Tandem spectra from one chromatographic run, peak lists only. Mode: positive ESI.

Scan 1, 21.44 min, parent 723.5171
625.504 (100), 599.482 (81), 664.521 (38), 706.337 (16), 184.110 (9), 603.545 (8), 663.675 (7), 185.036 (6), 186.089 (6), 680.422 (6), 577.627 (4), 608.493 (4), 679.482 (3), 456.438 (2), 354.234 (1), 298.229 (1), 662.638 (1), 462.233 (1), 582.497 (1)

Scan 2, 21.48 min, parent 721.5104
184.022 (100), 705.449 (69), 663.387 (65), 185.043 (51), 186.027 (34), 679.490 (19), 598.532 (8), 579.332 (7), 482.401 (6), 581.645 (6), 188.087 (6), 291.302 (6), 664.035 (5), 599.539 (4), 481.427 (4), 187.082 (4), 661.373 (3), 438.262 (3), 662.730 (3), 479.294 (3), 467.515 (3), 483.369 (3)

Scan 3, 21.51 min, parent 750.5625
184.053 (100), 626.601 (40), 707.649 (27), 185.033 (25), 392.368 (23), 663.541 (22), 652.599 (22), 720.986 (17), 609.558 (16), 364.361 (11), 462.408 (11), 186.057 (11), 631.241 (10), 721.588 (10), 390.322 (10), 387.365 (8), 691.652 (8), 359.292 (8), 603.656 (7), 706.939 (7), 729.014 (6), 732.612 (6)

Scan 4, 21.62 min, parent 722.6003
184.074 (100), 185.078 (27), 186.079 (11), 184.051 (3), 125.001 (1), 104.108 (1), 722.601 (1)

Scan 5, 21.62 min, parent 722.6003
184.024 (100), 185.048 (32), 186.046 (14)

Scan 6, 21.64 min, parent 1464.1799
720.605 (100), 744.656 (58), 758.608 (12), 734.605 (11), 743.982 (9), 927.668 (7), 903.598 (5), 1405.164 (4), 742.608 (1), 718.906 (1)

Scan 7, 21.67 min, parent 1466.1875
720.636 (100), 746.650 (93), 721.645 (38), 745.659 (29), 722.646 (20), 744.677 (18), 734.640 (15), 760.655 (15), 1407.104 (8), 903.752 (7), 929.667 (7), 759.667 (4), 928.771 (4), 735.665 (3), 758.652 (3), 736.777 (2), 904.858 (2), 870.710 (1), 927.750 (1), 831.775 (1), 905.821 (1), 1405.937 (1)

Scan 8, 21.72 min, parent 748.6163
184.076 (100), 705.512 (60), 185.072 (26), 186.062 (9), 607.673 (9), 625.594 (4), 386.353 (3), 706.120 (3), 483.294 (2), 465.319 (1), 565.704 (1), 509.507 (1)

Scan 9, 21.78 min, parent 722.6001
184.074 (100), 185.078 (28), 186.079 (10), 125.000 (2), 184.098 (1)

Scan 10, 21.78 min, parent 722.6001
184.020 (100), 185.033 (35), 186.010 (13), 705.498 (6)

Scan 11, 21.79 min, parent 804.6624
184.074 (100), 663.536 (65), 164.009 (33), 120.967 (18), 185.078 (18), 641.553 (17), 186.079 (16), 146.983 (15), 386.279 (13), 745.519 (11), 385.278 (10), 387.283 (9), 761.521 (8), 355.323 (7), 464.353 (7), 621.529 (5), 463.223 (5), 713.257 (5), 604.807 (5), 519.896 (5), 605.557 (4), 93.071 (4)

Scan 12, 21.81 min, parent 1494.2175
747.660 (100), 746.617 (58), 748.660 (49), 761.678 (13), 760.684 (9), 762.646 (8), 930.724 (8), 1435.174 (6), 931.770 (5), 929.815 (4), 832.701 (1), 833.771 (1), 1434.529 (1)

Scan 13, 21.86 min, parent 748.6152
184.089 (100), 185.100 (30), 186.074 (11), 483.554 (2), 705.605 (1)

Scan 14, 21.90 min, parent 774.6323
184.032 (100), 185.031 (18), 731.464 (15), 186.026 (5), 633.557 (2), 676.623 (1)

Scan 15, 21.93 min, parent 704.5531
340.295 (100), 341.298 (62), 339.291 (59), 184.074 (15), 267.289 (11), 314.279 (11), 365.267 (11), 266.285 (10), 364.264 (7), 313.276 (6), 366.269 (6), 315.283 (5), 268.292 (5), 95.086 (5), 121.102 (4), 111.117 (4), 285.301 (4), 97.102 (3), 96.090 (3), 686.546 (3), 266.259 (3), 124.938 (2)

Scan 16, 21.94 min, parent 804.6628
390.263 (100), 415.293 (52), 786.590 (13), 663.507 (8), 523.302 (4), 390.903 (3), 292.344 (3), 619.507 (3), 703.551 (3), 746.614 (2), 538.367 (2)

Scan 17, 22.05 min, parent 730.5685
340.294 (100), 339.291 (53), 341.297 (51), 391.282 (18), 184.074 (16), 390.280 (9), 293.306 (8), 392.284 (7), 712.555 (6), 292.300 (5), 294.307 (3), 135.116 (2), 324.005 (2), 466.324 (2), 494.447 (1), 310.311 (1), 183.112 (1), 562.825 (1), 479.019 (1), 442.142 (1), 219.205 (1), 258.272 (1)

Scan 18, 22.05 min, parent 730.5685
391.268 (100), 392.254 (71), 390.284 (68), 712.563 (32), 340.294 (27), 339.277 (18), 341.302 (18), 711.945 (4), 293.363 (1), 589.444 (1)

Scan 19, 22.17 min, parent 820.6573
762.607 (100), 761.699 (35), 679.519 (20), 184.043 (8), 635.684 (7), 760.718 (5), 802.645 (5), 777.660 (3), 633.809 (2), 634.852 (2), 552.578 (2), 759.961 (1), 776.796 (1)

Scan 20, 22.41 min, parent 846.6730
661.679 (100), 705.621 (50), 788.670 (42), 787.784 (8), 786.557 (4), 802.726 (2), 662.588 (1)

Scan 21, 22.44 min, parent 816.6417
184.004 (100), 185.073 (19), 186.029 (5), 756.592 (3), 772.659 (2), 773.637 (2), 757.609 (2), 551.440 (1)

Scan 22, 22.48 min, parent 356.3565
338.402 (100), 264.271 (20), 337.265 (19), 185.195 (9), 311.386 (7), 220.796 (4), 268.023 (3)

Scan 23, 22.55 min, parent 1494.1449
606.651 (100), 747.515 (52), 605.607 (42), 748.549 (34), 607.589 (24), 746.374 (22), 790.852 (17), 760.876 (16), 1437.963 (6), 745.160 (2), 604.387 (2)

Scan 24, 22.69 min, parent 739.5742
695.614 (100), 696.612 (85), 558.611 (44), 559.665 (32), 576.681 (18), 577.664 (16), 400.354 (12), 560.739 (7), 164.065 (6), 561.690 (5), 414.402 (5), 459.283 (4), 615.655 (4), 575.671 (4), 483.488 (4)

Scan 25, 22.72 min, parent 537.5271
281.330 (100), 297.360 (35), 263.298 (27), 225.195 (25), 155.185 (21), 141.072 (19), 519.675 (13), 99.073 (12), 127.154 (11), 280.700 (10), 282.339 (8), 123.150 (7), 137.154 (5), 520.328 (5), 504.185 (3), 295.301 (2), 264.100 (2), 277.211 (1), 153.834 (1), 503.568 (1)

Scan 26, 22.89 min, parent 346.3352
272.255 (100), 254.244 (47), 135.022 (26), 121.038 (19), 271.194 (18), 149.080 (15), 97.072 (10), 253.287 (9), 81.109 (8), 172.219 (7), 109.084 (5), 139.144 (5), 163.145 (5), 150.117 (5), 99.082 (5), 122.127 (5), 328.386 (5), 111.087 (5), 93.064 (4), 82.101 (4), 123.081 (4), 84.046 (4)

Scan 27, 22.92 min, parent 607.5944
495.269 (100), 551.332 (53), 95.086 (11), 439.209 (9), 468.830 (3), 572.573 (3), 269.851 (3), 427.016 (3), 266.858 (3), 171.864 (3), 101.096 (3), 323.773 (3), 344.737 (3), 227.169 (3), 141.140 (3), 148.917 (2)

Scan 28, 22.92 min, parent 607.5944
551.342 (100), 572.603 (89), 590.605 (70), 300.320 (32), 347.361 (30), 348.363 (23), 495.296 (20), 301.268 (20), 299.284 (19), 346.402 (17), 589.561 (16), 571.660 (9), 342.243 (5), 570.588 (4), 550.155 (4), 343.269 (3), 588.083 (3), 341.335 (2), 552.340 (2), 573.510 (2), 265.331 (2), 547.547 (2)

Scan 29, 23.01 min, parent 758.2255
299.064 (100), 359.031 (74), 149.046 (51), 415.039 (50), 355.072 (40), 281.053 (39), 225.044 (31), 221.086 (29), 239.097 (28), 341.020 (26), 167.056 (25), 344.978 (17), 184.074 (16), 429.091 (16), 285.012 (14), 91.058 (9), 475.007 (7), 223.065 (4), 503.110 (3), 418.999 (3), 326.967 (3), 460.955 (2)

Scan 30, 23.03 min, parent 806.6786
392.318 (100), 415.347 (61), 788.630 (17), 421.369 (7), 665.556 (7), 294.328 (5), 806.687 (5), 420.434 (5), 422.349 (3), 497.424 (3), 386.417 (2), 418.353 (2), 538.393 (2), 523.419 (1), 390.346 (1), 551.403 (1), 763.642 (1), 387.422 (1), 385.325 (1)

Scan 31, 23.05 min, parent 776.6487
733.499 (100), 184.029 (92), 185.018 (20), 635.575 (13), 414.279 (8), 185.997 (6), 653.545 (6), 483.245 (3), 465.259 (3), 482.458 (1)

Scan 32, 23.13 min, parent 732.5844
365.280 (100), 364.283 (70), 366.274 (51), 714.547 (38), 368.333 (37), 369.322 (26), 367.331 (22), 393.335 (9), 392.299 (6), 184.026 (5), 394.286 (5), 591.545 (3), 267.294 (2), 340.361 (2), 339.312 (1), 712.881 (1)

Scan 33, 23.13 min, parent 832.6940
774.552 (100), 418.241 (59), 731.539 (42), 691.543 (40), 415.365 (25), 647.589 (25), 730.699 (21), 775.594 (16), 814.659 (9), 523.323 (8), 750.418 (8), 184.003 (7), 633.552 (7), 769.466 (6), 789.665 (6), 773.504 (6), 772.694 (5), 551.530 (5), 447.407 (5), 495.343 (4), 492.446 (4), 815.617 (4)

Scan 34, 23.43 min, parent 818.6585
184.013 (100), 185.003 (19), 185.998 (4), 553.435 (1)

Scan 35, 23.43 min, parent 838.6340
146.983 (100), 655.563 (61), 633.586 (43), 654.611 (33), 779.559 (24), 778.604 (14), 653.608 (11), 838.635 (10), 467.256 (3), 652.604 (3), 777.602 (2), 184.075 (2), 95.086 (1), 265.254 (1), 495.289 (1), 109.102 (1), 147.003 (1)

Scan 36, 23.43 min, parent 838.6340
779.901 (100), 778.935 (97), 655.635 (19), 777.835 (12), 654.698 (2), 633.621 (1)

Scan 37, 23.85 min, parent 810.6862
146.983 (100), 627.605 (76), 751.577 (68), 184.074 (45), 164.009 (34), 262.254 (30), 669.582 (26), 647.602 (26), 605.566 (25), 626.594 (22), 120.967 (22), 133.087 (11), 417.338 (9), 418.340 (9), 291.236 (8), 750.587 (8), 264.270 (7), 247.208 (6), 419.348 (6), 208.001 (6), 767.567 (6), 185.079 (5)

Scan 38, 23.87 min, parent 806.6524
806.654 (100), 184.074 (11), 763.567 (3), 164.009 (2), 185.078 (2), 643.607 (2), 120.967 (2), 665.589 (1), 788.593 (1), 186.079 (1)

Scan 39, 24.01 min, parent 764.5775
640.604 (100), 146.983 (31), 600.611 (4), 618.622 (3), 184.075 (2), 640.415 (1), 335.332 (1), 322.348 (1)

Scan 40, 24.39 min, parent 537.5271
281.211 (100), 297.309 (46), 225.159 (44), 263.315 (35), 155.070 (29), 141.087 (26), 127.128 (20), 169.198 (17), 113.087 (14), 99.134 (14), 257.309 (8), 137.097 (7), 151.127 (5), 299.329 (5), 279.885 (5), 165.184 (4), 125.073 (4), 282.188 (4), 309.377 (3), 221.217 (2), 197.228 (2), 193.237 (2)

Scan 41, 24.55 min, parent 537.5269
281.219 (100), 297.307 (36), 263.309 (35), 225.221 (32), 155.059 (28), 127.151 (19), 239.285 (18), 169.204 (17), 99.041 (12), 113.018 (10), 519.554 (10), 183.139 (10), 137.099 (8), 257.302 (8), 253.219 (6), 280.086 (5), 299.284 (5), 520.243 (5), 309.364 (5), 179.179 (4), 224.269 (3), 282.224 (3)

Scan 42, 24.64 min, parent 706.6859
630.644 (100), 184.036 (87), 675.761 (75), 580.434 (53), 648.641 (50), 688.611 (38), 565.605 (29), 646.580 (22), 454.208 (16), 658.499 (15), 670.461 (11), 689.621 (11), 579.332 (10), 545.354 (8), 535.481 (8), 409.358 (8), 481.370 (7), 507.427 (6), 562.625 (6), 166.085 (5), 576.766 (5), 589.667 (5)

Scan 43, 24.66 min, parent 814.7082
184.074 (100), 264.270 (24), 265.273 (18), 253.274 (6), 266.275 (6), 763.166 (5), 697.032 (4), 206.796 (3), 185.079 (3), 667.902 (3), 170.143 (3), 111.037 (3), 184.098 (3), 218.018 (3), 426.397 (3), 299.836 (3), 219.036 (3), 184.095 (3), 196.865 (3), 247.770 (3)

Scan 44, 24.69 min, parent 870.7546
794.676 (100), 184.031 (38), 812.709 (36), 632.677 (19), 811.993 (11), 650.549 (11), 810.871 (4), 651.442 (2), 852.717 (2)

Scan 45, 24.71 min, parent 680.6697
663.608 (100), 680.668 (100), 604.613 (80), 662.713 (41), 622.628 (28), 620.053 (17), 621.960 (13), 340.662 (13), 539.649 (13), 583.461 (11), 207.233 (11), 561.638 (10), 336.363 (9), 563.499 (8), 605.227 (8), 652.865 (7), 557.704 (7), 624.393 (7), 495.060 (6), 201.081 (6), 413.173 (5), 617.663 (5)

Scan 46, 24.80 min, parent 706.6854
184.074 (100), 580.365 (8), 125.000 (4), 665.611 (4), 249.253 (4), 357.359 (4), 670.617 (4), 117.881 (4), 489.404 (4), 246.309 (3), 168.138 (3), 118.870 (3), 109.100 (3)

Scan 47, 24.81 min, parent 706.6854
184.046 (100), 580.375 (94), 688.668 (82), 675.728 (76), 579.352 (24), 646.780 (23), 630.757 (21), 454.353 (14), 689.511 (10), 648.710 (9), 576.621 (7), 648.095 (7), 565.554 (7), 629.603 (6), 670.677 (6), 453.448 (6), 662.523 (6), 548.492 (5), 274.201 (5), 451.394 (5), 337.369 (5), 165.987 (5)

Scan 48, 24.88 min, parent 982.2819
299.064 (100), 359.030 (75), 239.096 (60), 221.086 (58), 225.042 (58), 149.046 (56), 355.072 (46), 357.071 (41), 300.064 (41), 167.057 (38), 281.055 (33), 360.029 (32), 285.011 (28), 301.061 (25), 417.034 (22), 415.038 (17), 563.747 (16), 361.026 (16), 829.181 (16), 765.728 (15), 505.043 (15), 260.735 (15)

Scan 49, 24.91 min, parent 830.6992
184.023 (100), 185.051 (5), 812.731 (4), 811.693 (4), 689.653 (3), 787.624 (2), 592.486 (1), 788.701 (1)

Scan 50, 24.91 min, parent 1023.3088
146.983 (100), 839.690 (61), 840.695 (44), 817.707 (26), 963.702 (10), 530.132 (9), 462.514 (7), 324.091 (7), 737.163 (7), 444.338 (7), 555.883 (7), 928.962 (6), 993.896 (6), 128.070 (6), 278.318 (6), 675.133 (6), 201.811 (6), 182.998 (6), 159.874 (6), 436.086 (6), 160.802 (6), 233.868 (5)

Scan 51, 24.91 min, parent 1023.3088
963.654 (100), 964.690 (56), 839.662 (26), 840.746 (21), 965.448 (3), 941.658 (1), 955.497 (1)

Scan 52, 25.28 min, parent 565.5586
309.312 (100), 297.349 (58), 291.294 (55), 253.186 (53), 155.103 (37), 183.181 (37), 141.187 (36), 169.055 (36), 239.293 (35), 113.104 (32), 281.256 (21), 137.133 (12), 257.265 (11), 325.379 (11), 327.305 (7), 151.176 (7), 282.246 (7), 165.196 (6), 547.616 (4), 225.217 (3), 267.310 (3), 125.041 (3)

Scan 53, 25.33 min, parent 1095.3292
1077.591 (100), 1037.865 (82), 1036.754 (64), 787.582 (44), 491.420 (42), 1035.811 (39), 1034.623 (37), 785.609 (35), 606.728 (32), 725.408 (31), 878.623 (30), 1010.719 (29), 726.438 (28), 866.945 (26), 874.845 (25), 969.802 (24), 1013.023 (24), 959.688 (21), 982.004 (21), 655.513 (21), 977.546 (21), 859.588 (20)

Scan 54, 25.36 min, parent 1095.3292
1015.456 (100), 1036.933 (77), 1037.887 (72), 979.978 (68), 787.455 (60), 870.913 (57), 956.582 (57), 1080.808 (53), 1009.989 (51), 894.753 (47), 874.532 (47), 1007.012 (46), 747.607 (43), 973.014 (41), 1012.776 (41), 1066.049 (41), 812.807 (40), 957.782 (39), 1035.911 (37), 1028.774 (32), 751.930 (28), 726.618 (28)

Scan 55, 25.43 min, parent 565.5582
309.255 (100), 291.338 (40), 297.240 (34), 253.280 (31), 281.316 (29), 183.074 (27), 127.064 (23), 155.103 (19), 169.199 (15), 239.184 (15), 141.132 (13), 113.078 (13), 197.231 (12), 547.563 (10), 257.227 (9), 282.314 (9), 123.087 (8), 310.188 (8), 137.129 (7), 298.322 (6), 225.284 (5), 505.247 (4)

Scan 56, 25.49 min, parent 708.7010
632.783 (100), 650.626 (62), 691.539 (55), 321.247 (47), 584.676 (35), 689.749 (34), 648.609 (28), 313.183 (28), 676.823 (28), 654.758 (23), 640.488 (22), 471.557 (22), 566.719 (21), 620.153 (19), 432.515 (19), 350.428 (16), 423.520 (16), 364.119 (12), 652.880 (12), 398.172 (10), 376.275 (9), 675.680 (6)

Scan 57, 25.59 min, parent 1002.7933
1002.783 (100), 738.573 (52), 984.815 (50), 983.803 (39), 920.741 (22), 504.364 (19), 766.643 (15), 720.519 (14), 934.666 (13), 943.614 (10), 985.903 (10), 657.757 (6), 819.720 (6), 522.407 (6), 605.803 (6), 941.941 (5), 911.746 (5), 942.875 (5), 476.356 (5), 656.695 (4), 400.428 (4), 399.441 (4)

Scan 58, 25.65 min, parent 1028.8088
764.551 (100), 968.779 (57), 504.375 (42), 969.716 (38), 845.838 (32), 1010.853 (24), 946.724 (17), 746.610 (16), 1009.922 (13), 998.898 (9), 844.724 (9), 888.843 (8), 522.380 (8), 967.634 (7), 843.800 (6), 996.096 (6), 817.839 (6), 924.845 (5), 683.705 (5), 1011.924 (5), 982.682 (4), 563.626 (4)

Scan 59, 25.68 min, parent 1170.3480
1153.935 (100), 1053.161 (37), 907.704 (35), 518.167 (29), 1026.891 (28), 635.623 (28), 438.856 (26), 1102.930 (25), 1030.683 (25), 1025.802 (23), 849.866 (22), 913.738 (21), 1111.397 (20), 1110.533 (19), 836.627 (18), 793.839 (18), 642.813 (18), 1086.760 (17), 886.761 (17), 766.610 (16), 1127.619 (15), 1108.232 (15)

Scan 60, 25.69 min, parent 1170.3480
1052.897 (100), 1025.468 (70), 1110.000 (47), 968.604 (45), 1152.196 (42), 1053.796 (42), 899.200 (39), 1153.429 (37), 1050.732 (37), 799.889 (35), 865.301 (29), 1077.987 (28), 1051.845 (27), 914.575 (26), 1030.505 (25), 1084.507 (25), 859.446 (24), 814.359 (24), 1085.765 (24), 495.179 (23), 1134.856 (21), 1139.665 (19)

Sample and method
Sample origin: Homo sapiens
Mass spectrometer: LTQ Orbitrap Velos
Preparation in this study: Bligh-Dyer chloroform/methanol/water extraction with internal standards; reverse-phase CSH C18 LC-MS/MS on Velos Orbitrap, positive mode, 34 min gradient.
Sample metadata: strain: HEK293T; material: cells; time: 48 h; treatment: viral protein orf7a plasmid
Study: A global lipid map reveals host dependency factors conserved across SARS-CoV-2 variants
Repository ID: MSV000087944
